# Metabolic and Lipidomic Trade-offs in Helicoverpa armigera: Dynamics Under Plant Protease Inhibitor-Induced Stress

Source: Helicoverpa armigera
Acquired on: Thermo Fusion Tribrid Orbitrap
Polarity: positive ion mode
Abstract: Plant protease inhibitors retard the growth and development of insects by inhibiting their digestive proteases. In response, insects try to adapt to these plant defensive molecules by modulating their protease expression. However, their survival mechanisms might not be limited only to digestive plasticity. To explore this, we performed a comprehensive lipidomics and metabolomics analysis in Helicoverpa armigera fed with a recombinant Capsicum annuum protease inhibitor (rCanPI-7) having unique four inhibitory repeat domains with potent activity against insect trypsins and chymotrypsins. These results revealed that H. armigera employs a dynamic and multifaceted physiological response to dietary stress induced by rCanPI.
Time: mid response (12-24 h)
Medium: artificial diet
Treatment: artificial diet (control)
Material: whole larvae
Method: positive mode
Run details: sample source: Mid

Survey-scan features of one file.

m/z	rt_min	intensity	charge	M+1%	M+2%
424.382	5.92	7.2e4	-	-	-
363.305	5.92	7.2e4	-	-	-
1071.592	5.92	6.2e4	-	-	-
383.331	5.92	5.2e4	-	-	-
392.353	5.92	4.5e4	-	-	-
500.411	5.92	4.2e4	-	-	-
466.330	5.95	6.5e5	1	24	-
365.321	5.95	2.6e5	1	28	-
559.448	5.95	2.2e5	1	26	-
631.456	5.95	2.0e5	-	-	-
295.242	5.95	1.9e5	1	20	-
309.258	5.95	1.7e5	1	22	-
488.312	5.95	1.5e5	-	-	-
417.309	5.95	1.1e5	-	-	-
423.341	5.95	1.1e5	-	-	-
560.443	5.95	1.0e5	-	-	-
395.327	5.95	9.6e4	-	-	-
489.315	5.95	9.6e4	-	-	-
241.195	5.95	9.4e4	-	-	-
353.284	5.95	9.3e4	-	-	-
780.554	5.95	8.8e4	1	56	-
1189.978	5.95	8.7e4	3	127	-
424.348	5.95	8.2e4	-	-	-
1184.645	5.95	7.8e4	1	48	-
455.170	5.95	7.3e4	-	-	-
299.274	5.95	6.4e4	-	-	-
271.206	5.95	6.2e4	-	-	-
395.243	5.95	6.2e4	-	-	-
673.530	5.95	5.6e4	-	-	-
423.335	5.95	5.6e4	-	-	-
303.290	5.95	5.4e4	-	-	-
854.554	5.95	5.3e4	-	-	-
874.787	5.95	5.2e4	-	-	-
298.274	5.95	5.1e4	-	-	-
351.305	5.95	5.0e4	-	-	-
510.294	5.95	4.8e4	-	-	-
273.258	5.95	4.6e4	-	-	-
545.342	5.95	4.2e4	-	-	-
624.484	5.99	1.0e6	1	41	4
626.502	5.99	1.8e5	1	47	-
